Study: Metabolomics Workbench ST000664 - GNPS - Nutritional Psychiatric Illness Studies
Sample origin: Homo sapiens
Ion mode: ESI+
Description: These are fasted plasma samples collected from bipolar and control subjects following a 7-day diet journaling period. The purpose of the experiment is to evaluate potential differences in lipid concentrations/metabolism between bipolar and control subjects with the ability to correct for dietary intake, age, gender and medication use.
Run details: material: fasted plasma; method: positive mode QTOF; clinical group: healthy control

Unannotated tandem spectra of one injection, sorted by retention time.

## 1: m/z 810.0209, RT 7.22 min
184.0738 100
626.5232 5
750.5029 6
786.5996 2
787.6169 5
807.6349 2

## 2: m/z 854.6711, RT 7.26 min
184.0738 10
795.6069 4
796.6162 100
854.6661 17

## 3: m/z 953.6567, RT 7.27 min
184.0737 15
759.6336 100
953.6620 23

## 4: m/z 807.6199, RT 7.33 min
184.0733 5
185.0762 1
579.5351 1
624.5661 14
720.5501 1
748.5574 22
749.6124 1
796.6125 1
807.6295 100

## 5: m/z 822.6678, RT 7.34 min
184.0733 100
185.0753 4
763.6024 11
764.6032 100
819.9902 4

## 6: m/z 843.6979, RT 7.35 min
184.0730 20
785.5764 2
785.6495 100
843.6986 13

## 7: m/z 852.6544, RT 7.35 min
184.0733 13
794.6016 100

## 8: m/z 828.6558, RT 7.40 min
184.0730 23
385.2719 8
444.3253 4
687.5723 4
769.4962 3
770.6031 100
811.6680 2

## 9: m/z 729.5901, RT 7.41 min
307.2997 6
337.2737 95
338.2769 100
339.2885 6
340.2932 7
392.2912 50
393.2943 52
461.2862 7
588.5407 59
711.5474 7

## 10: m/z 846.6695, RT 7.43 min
184.0735 11
788.6080 100

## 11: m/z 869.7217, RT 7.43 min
184.0732 17
811.5720 2
811.6606 100
869.7099 13

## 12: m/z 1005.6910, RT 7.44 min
184.0732 11
811.6604 100
1005.6843 21

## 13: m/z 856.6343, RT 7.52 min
184.0739 18
796.6299 2
797.6224 5
798.6298 100
856.6418 99

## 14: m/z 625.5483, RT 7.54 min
59.0629 59
60.0648 3
203.0946 2
237.0883 2
285.1707 12
567.3618 3
590.5094 3
590.5256 2
608.4946 3
625.5436 100

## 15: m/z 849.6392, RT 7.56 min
184.0734 13
185.0765 2
790.6173 3
791.6221 18
849.6516 100

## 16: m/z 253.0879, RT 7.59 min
59.0634 43
88.9373 2
114.9532 2
116.9686 64
134.9787 5
152.9889 2
195.0364 100
253.0896 12

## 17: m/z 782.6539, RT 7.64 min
184.0733 100
262.2531 18
577.5204 8
584.5724 11
599.4969 13
602.5855 32
641.5827 9
723.4950 17
723.5412 10
764.6354 80

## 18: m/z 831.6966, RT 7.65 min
184.0733 34
773.6493 100
831.6915 97

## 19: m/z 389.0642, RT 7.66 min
116.9683 27
134.9785 4
152.9885 2
195.0365 100
371.0558 20
389.0681 7

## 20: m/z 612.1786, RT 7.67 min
313.2714 19
314.2763 28
315.2783 12
337.2733 13
338.2761 25
339.2818 23
357.0693 21
576.5044 26
577.5074 100
612.1807 85

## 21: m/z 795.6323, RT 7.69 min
184.0734 3
612.5660 11
736.5604 21
795.6287 100

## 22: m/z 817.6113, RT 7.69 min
184.0730 35
185.0778 7
186.0790 5
758.5715 6
759.5638 100
759.6324 16
799.6626 4
812.6136 2

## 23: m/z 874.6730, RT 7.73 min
184.0740 13
815.6290 2
816.6351 13
816.7249 1
871.8569 1
874.6674 100

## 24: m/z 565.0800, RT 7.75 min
116.9685 5
195.0345 24
268.9465 3
281.2970 3
282.2791 4
310.3073 4
310.9931 4
329.0091 13
371.0524 100
565.0769 13

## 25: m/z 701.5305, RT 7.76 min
59.0630 22
184.0734 11
701.5334 100

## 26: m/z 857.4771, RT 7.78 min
184.0731 18
799.6608 100
857.4722 2

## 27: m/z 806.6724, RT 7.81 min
184.0733 20
665.5824 3
747.4851 2
748.6158 100
777.1013 3

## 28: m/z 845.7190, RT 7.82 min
184.0739 19
787.6629 100
845.7157 14

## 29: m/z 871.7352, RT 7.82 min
184.0737 17
813.6790 100
871.7329 13

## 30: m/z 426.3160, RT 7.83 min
162.9469 15
180.9562 2
184.0699 3
222.0210 6
240.0334 3
264.2704 12
404.3154 4
417.3145 19
417.8073 3
426.3208 100

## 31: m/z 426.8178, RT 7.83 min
136.9301 3
162.9467 15
180.9577 3
222.0210 5
240.0309 4
264.2698 12
265.2755 4
417.3150 10
417.8154 15
426.8225 100

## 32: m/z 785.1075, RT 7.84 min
184.0742 100
185.0801 4
643.5916 6
750.5898 4
760.5696 3
760.5997 11
767.6603 8
782.5601 10

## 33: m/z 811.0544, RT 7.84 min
184.0742 28
626.5841 20
627.5345 6
627.5849 61
750.5652 18
751.5790 100
752.5826 9
776.6156 4
786.5970 5
787.6885 4

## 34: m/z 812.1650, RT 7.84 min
184.0736 100
751.5745 19
752.5889 13
776.5893 17
777.5887 14
787.6663 54
788.6660 59
809.6468 81
810.6570 66
812.1667 31

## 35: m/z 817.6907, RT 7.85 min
184.0738 25
185.0754 6
186.0775 4
758.5644 3
759.5699 45
759.6422 2
799.6730 4
809.6390 1
813.6839 3
817.6857 100

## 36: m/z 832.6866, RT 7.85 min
184.0737 12
630.6205 2
670.6328 3
774.6371 100

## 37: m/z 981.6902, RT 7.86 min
184.0741 13
787.6656 100
981.6931 24

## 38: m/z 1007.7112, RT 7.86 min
184.0738 13
813.6834 100
1007.7068 22

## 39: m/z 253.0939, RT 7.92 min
59.0632 42
88.9385 3
114.9523 2
116.9687 64
134.9787 5
152.9888 3
195.0365 100

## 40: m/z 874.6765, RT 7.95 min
184.0733 18
815.6824 2
816.6461 72
874.6646 100

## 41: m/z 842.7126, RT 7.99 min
59.0632 4
184.0736 31
604.6052 6
622.6107 2
680.6470 3
766.6528 12
784.5790 100
784.6727 3
824.6863 4
835.6622 8

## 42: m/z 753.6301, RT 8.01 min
59.0630 7
321.2073 20
377.2343 8
591.4911 23
612.5278 7
633.4731 48
693.4963 100
694.5025 6
723.5708 8
724.0751 5

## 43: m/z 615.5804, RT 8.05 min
313.2706 8
314.2763 20
315.2784 20
316.2829 10
340.2920 16
341.2939 27
342.2965 12
578.5187 7
580.5273 100
598.5378 8

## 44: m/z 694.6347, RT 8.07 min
100.1135 16
321.2114 3
322.2174 2
579.5294 100
634.4763 8
694.6324 37

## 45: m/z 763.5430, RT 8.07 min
116.9683 6
134.9738 2
152.9881 3
184.0726 47
185.0738 8
195.0360 100

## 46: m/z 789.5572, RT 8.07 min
116.9687 4
184.0728 85
185.0762 10
186.0773 3
195.0361 100
789.5492 16

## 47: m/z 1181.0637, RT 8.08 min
313.2741 24
339.2890 22
551.5002 68
569.5149 5
577.5176 70
586.5373 22
595.5266 14
612.5520 100
1181.0668 20

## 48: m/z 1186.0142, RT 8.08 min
591.4940 41
617.5095 100
1186.0154 40

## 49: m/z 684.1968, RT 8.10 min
207.0313 2
221.0851 5
266.9942 2
281.0502 3
341.0195 18
355.0727 13
400.9835 3
429.0888 27
489.0487 2
684.2023 100

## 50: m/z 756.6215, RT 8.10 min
59.0630 17
184.0742 53
337.2783 66
367.3180 13
420.3217 35
595.5034 13
615.5479 17
636.4686 39
696.5037 100
697.4784 18

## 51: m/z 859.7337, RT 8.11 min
184.0741 17
801.6802 100
859.7299 16

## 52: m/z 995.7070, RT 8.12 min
184.0736 13
801.6819 100
995.7011 27

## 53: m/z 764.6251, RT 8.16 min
184.0734 4
465.3558 3
467.3740 10
491.3712 15
493.3850 4
575.5045 11
579.5340 26
640.6003 3
643.5229 2
764.6205 100

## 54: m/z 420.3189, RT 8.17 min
107.0915 3
149.0249 3
162.9484 10
184.0731 3
313.0146 4
325.0396 11
367.3280 3
411.3110 39
411.8145 3
420.3225 100

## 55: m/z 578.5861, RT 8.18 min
67.0561 1
109.1003 2
265.2585 1
266.2837 32
284.2956 4
312.3272 11
314.2771 1
560.5746 36
576.6645 2
578.5825 100

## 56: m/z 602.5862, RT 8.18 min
236.2383 3
250.2545 3
262.2535 30
264.2691 2
280.2646 5
315.2776 2
328.2922 2
567.5204 13
584.5723 6
602.5821 100

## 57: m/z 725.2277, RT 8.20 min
59.0634 17
195.0349 13
427.0139 20
445.0201 4
603.0255 16
621.0343 39
643.5260 52
664.9747 6
665.0157 3
725.2225 100

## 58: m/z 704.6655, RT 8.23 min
59.0630 10
184.0733 3
185.0755 1
628.5945 2
628.6182 1
669.5911 1
702.4185 1
704.6605 100

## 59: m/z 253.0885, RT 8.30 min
59.0636 44
88.9381 3
114.9525 2
116.9686 71
134.9796 6
152.9891 3
195.0370 100
253.0914 9

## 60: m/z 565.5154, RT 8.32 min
116.9695 3
184.8545 1
195.0367 18
268.9483 1
310.9868 2
311.0125 1
329.0103 5
371.0545 48
372.0745 7
565.5159 100

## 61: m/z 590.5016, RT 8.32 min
59.0635 100
60.0661 7
236.2358 50
250.2535 25
254.2454 9
264.2701 7
268.2650 6
371.3577 6
572.5745 22
588.7552 9

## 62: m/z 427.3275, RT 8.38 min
86.0983 2
162.9461 13
184.0730 2
222.0227 4
240.0306 2
264.2674 13
295.2050 3
406.3397 2
418.3217 21
427.3267 100

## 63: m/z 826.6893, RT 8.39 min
184.0732 32
654.6173 12
768.5715 3
778.6035 27
779.6080 3
815.6984 100
816.7004 9

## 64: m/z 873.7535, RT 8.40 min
184.0729 18
815.6943 100
873.7427 14

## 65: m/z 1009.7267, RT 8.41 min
184.0729 13
815.6948 100
1009.7208 26

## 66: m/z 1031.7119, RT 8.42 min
306.2783 14
308.2936 17
609.5179 8
611.5437 9
654.6164 3
778.6086 11
778.6370 4
837.6800 100
1014.7892 40
1031.7063 25

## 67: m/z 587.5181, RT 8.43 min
59.0630 50
81.0755 3
116.9707 5
195.0359 24
239.2332 6
313.2869 3
314.2786 29
552.4767 10
552.5046 74
587.5112 100

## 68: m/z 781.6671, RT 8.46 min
59.0623 6
184.0714 9
306.2818 5
598.4871 5
619.5267 48
620.5229 6
721.4913 18
722.4598 5
722.4862 9
781.6568 100

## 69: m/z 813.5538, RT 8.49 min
184.0728 74
217.0175 67
264.2685 14
265.2711 8
615.6216 9
619.5250 100
633.6330 32
651.6463 6
795.6841 84
813.5483 35

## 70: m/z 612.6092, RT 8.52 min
239.2313 3
264.2683 56
313.2751 49
339.2874 33
487.0644 3
577.5195 100
577.5648 5
579.5405 4
594.6140 5
612.6076 80

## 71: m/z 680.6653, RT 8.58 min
59.0633 15
383.3139 14
407.3145 19
409.3297 2
551.3286 2
575.4959 20
604.6016 5
607.3867 3
663.4503 9
680.6607 100

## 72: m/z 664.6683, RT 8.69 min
59.0633 13
278.2856 4
279.2881 5
280.2885 2
606.6082 1
628.6256 3
629.5380 4
646.6362 29
647.5417 3
664.6658 100

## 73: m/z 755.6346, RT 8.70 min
59.0633 54
482.3900 9
635.4842 32
670.6059 75
673.6348 19
693.5819 11
695.5084 100
695.5397 10
696.5118 22
697.5826 9

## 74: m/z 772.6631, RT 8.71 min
184.0725 39
341.3040 74
397.3303 100
471.3657 16
607.5661 29
690.6318 10
710.5994 12
712.5037 28
737.6237 51
755.6208 15

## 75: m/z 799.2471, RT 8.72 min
217.0181 55
393.0335 3
411.0461 100
587.0550 7
605.0736 34
781.0826 2
799.2478 19

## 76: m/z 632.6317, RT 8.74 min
262.2527 1
263.2568 1
264.2633 1
266.2829 12
268.3019 3
284.2949 2
595.5455 1
597.5537 6
614.6185 18
632.6272 100

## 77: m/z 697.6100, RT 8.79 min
59.0632 17
264.2655 3
311.2173 3
369.3509 17
370.3517 23
580.5352 3
582.5375 8
618.6088 7
680.5656 2
697.6055 100

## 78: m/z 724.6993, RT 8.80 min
59.0631 35
339.2557 19
369.3550 100
618.6285 15
619.6187 61
621.0432 20
658.6057 17
707.5084 21
707.5605 17
707.5986 17

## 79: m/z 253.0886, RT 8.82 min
59.0633 45
88.9371 3
114.9532 2
116.9685 67
134.9782 7
152.9899 3
195.0364 100
253.0896 13

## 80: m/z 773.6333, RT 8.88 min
130.1220 3
148.1344 3
184.0735 13
329.2407 4
341.3058 2
397.3285 3
398.3383 4
608.5726 3
669.5381 24
773.6299 100

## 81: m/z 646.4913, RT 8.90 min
342.3083 6
343.3099 11
344.3153 7
345.3141 3
609.5731 10
610.5725 11
611.5754 100
629.5859 2

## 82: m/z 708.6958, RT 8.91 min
59.0629 13
409.3306 9
411.3449 28
437.3656 15
463.3801 12
491.4117 23
519.4406 21
547.4637 16
632.6360 6
708.6904 100

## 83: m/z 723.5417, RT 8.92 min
323.2247 28
341.2356 5
379.2501 3
397.2631 2
607.5010 2
663.5194 40
681.5274 1
706.4982 3
723.5399 100

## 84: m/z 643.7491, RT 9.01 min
267.2682 2
341.3045 27
342.3083 30
606.6152 3
607.5640 5
608.5652 100
610.1835 3
626.5773 5

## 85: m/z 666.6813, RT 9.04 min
59.0631 8
278.2848 10
279.2880 16
280.2925 5
369.3517 27
630.6508 8
631.5479 6
647.4563 5
648.6530 100
666.6769 95

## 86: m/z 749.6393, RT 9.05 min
59.0627 9
264.2672 9
368.3890 1
433.3577 2
451.3754 2
614.6213 2
632.6299 39
648.5706 1
650.6399 12
749.6292 100

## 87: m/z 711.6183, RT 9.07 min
59.0632 21
552.4935 2
632.6257 1
635.6342 1
652.4604 1
653.6718 1
676.6107 1
709.4000 1
709.4558 1
711.6223 100

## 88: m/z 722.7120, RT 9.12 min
59.0634 14
278.2864 1
423.3395 1
425.3660 2
463.3799 1
547.4733 1
646.6419 4
704.6913 1
705.4890 1
722.7099 100

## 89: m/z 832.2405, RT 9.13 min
184.0742 3
221.0820 3
281.0513 7
341.0193 3
355.0703 22
415.0339 3
429.0837 4
503.1073 4
577.1360 2
832.2354 100

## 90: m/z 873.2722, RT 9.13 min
59.0635 6
184.0737 7
195.0289 2
575.4920 2
576.4777 2
576.5193 1
600.5140 1
814.5536 2
815.6847 1
873.2611 100

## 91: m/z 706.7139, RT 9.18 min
59.0633 12
339.2877 5
367.3459 4
369.3517 44
385.3471 5
647.5521 30
648.5588 7
671.5515 5
671.5903 16
706.7142 100

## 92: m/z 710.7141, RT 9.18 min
59.0630 12
411.3456 37
437.3640 26
439.3777 42
465.3939 60
467.4088 28
493.4237 100
521.4564 83
549.4857 17
710.7084 90

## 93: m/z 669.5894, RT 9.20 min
59.0629 15
111.1165 1
195.0376 3
329.2387 7
369.3489 2
370.3523 7
440.3450 4
634.5834 8
651.6688 6
669.5967 100

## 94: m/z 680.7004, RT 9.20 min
59.0626 11
367.3381 10
369.3515 11
439.2037 6
495.2633 8
551.3162 9
607.3890 16
621.0356 4
663.4463 32
680.7001 100

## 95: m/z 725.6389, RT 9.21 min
59.0633 18
100.1130 2
195.0335 1
607.5695 1
665.5426 1
666.4626 3
666.5024 2
707.6635 2
723.3174 1
725.6396 100

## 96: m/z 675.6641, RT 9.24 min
360.3514 47
640.6254 100
658.6361 3
675.6584 11

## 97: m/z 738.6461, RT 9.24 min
440.3812 10
492.4106 10
493.4173 10
520.4414 11
521.4459 21
548.4719 9
549.4819 20
640.6241 23
703.5651 13
738.6465 100

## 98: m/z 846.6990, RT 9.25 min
59.0613 2
184.0715 5
195.0324 5
575.5019 4
682.6307 3
786.6104 4
788.6202 20
788.6767 3
829.7073 11
846.6976 100

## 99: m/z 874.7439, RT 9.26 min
217.0185 45
575.4662 4
575.4973 5
577.4873 8
587.5035 3
589.4862 4
601.5120 5
680.6163 100
857.7245 3
874.7447 27

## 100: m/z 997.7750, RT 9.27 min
427.3537 2
429.3719 75
430.3803 19
445.3671 29
446.3752 2
488.4313 9
503.4157 3
504.4290 4
937.5706 2
997.7731 100

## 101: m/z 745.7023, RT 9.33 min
59.0651 3
88.0770 34
184.0742 12
604.5233 14
663.5295 3
676.5823 3
745.7001 100

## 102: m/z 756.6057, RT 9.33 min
100.1137 1
184.0743 2
337.2425 19
355.2530 4
397.2882 4
696.5833 37
697.5795 2
714.6030 1
739.6295 1
756.6028 100

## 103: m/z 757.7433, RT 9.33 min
83.0879 2
100.1128 29
184.0727 3
337.2406 7
338.2434 6
355.2474 2
675.5842 41
696.5904 3
697.5840 29
757.7358 100

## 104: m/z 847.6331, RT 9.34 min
59.0631 7
116.9694 4
195.0356 100
680.6191 7
787.5643 4
789.6171 4
829.7563 2
847.6337 37

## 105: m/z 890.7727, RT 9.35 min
573.4799 11
575.5016 10
577.5095 15
591.4891 14
592.5002 10
593.5034 10
601.5176 15
855.7404 43
873.7444 9
890.7705 100

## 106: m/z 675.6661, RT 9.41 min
360.3515 17
640.6258 100
675.6602 6

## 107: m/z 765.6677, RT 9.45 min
59.0635 7
466.3866 3
467.4080 5
468.4013 4
520.4318 3
580.5392 9
680.6175 12
689.5804 5
763.1967 3
765.6663 100

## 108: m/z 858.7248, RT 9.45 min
184.0735 4
195.0343 3
547.4717 49
573.4900 8
575.5013 4
599.5021 17
601.5131 7
763.5041 3
841.6907 12
858.7203 100

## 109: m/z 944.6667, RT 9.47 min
341.3035 22
359.3149 33
471.2253 15
483.3857 22
553.2980 19
569.3299 100
625.4609 6
909.6219 12
927.6402 11
944.6630 38

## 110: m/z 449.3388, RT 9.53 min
59.0629 100
116.9686 7
195.0261 5
195.0370 8
196.0397 17
387.0791 5
449.3336 76

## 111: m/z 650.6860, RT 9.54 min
264.2672 4
268.2987 5
282.3170 11
286.3096 2
314.3397 2
368.3913 3
382.3983 5
550.6264 8
632.6641 43
650.6774 100

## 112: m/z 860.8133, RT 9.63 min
547.4770 3
549.4815 3
561.4556 3
563.4692 5
573.4874 21
575.5042 9
601.5157 100
603.5364 3
843.6989 4
860.8171 20

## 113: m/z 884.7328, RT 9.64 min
549.4846 4
573.4829 31
575.5001 60
577.5121 4
601.5147 4
611.4601 3
625.5178 4
849.6912 3
867.7000 20
884.7307 100

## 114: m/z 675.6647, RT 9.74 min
360.3499 20
640.6222 100
675.6573 5

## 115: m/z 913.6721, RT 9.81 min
600.5014 4
601.5175 46
602.5212 100
604.5327 2
614.4883 4
616.5012 3
878.7311 3
896.7374 32
913.6606 8

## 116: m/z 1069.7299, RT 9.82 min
116.9707 6
134.9850 2
195.0362 100
848.6431 2
874.6813 7
874.7130 3
875.6943 38
899.6913 3
949.6448 3
1009.6235 6

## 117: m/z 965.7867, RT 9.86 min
217.0175 9
429.3718 68
430.3783 2
445.3665 12
575.4929 3
771.6398 100
965.7849 54

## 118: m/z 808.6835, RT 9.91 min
59.0634 100
60.0630 7
184.0732 42
577.5089 17
625.5077 7
625.5182 8
749.5046 29
773.6332 11
791.6110 5
806.0823 10
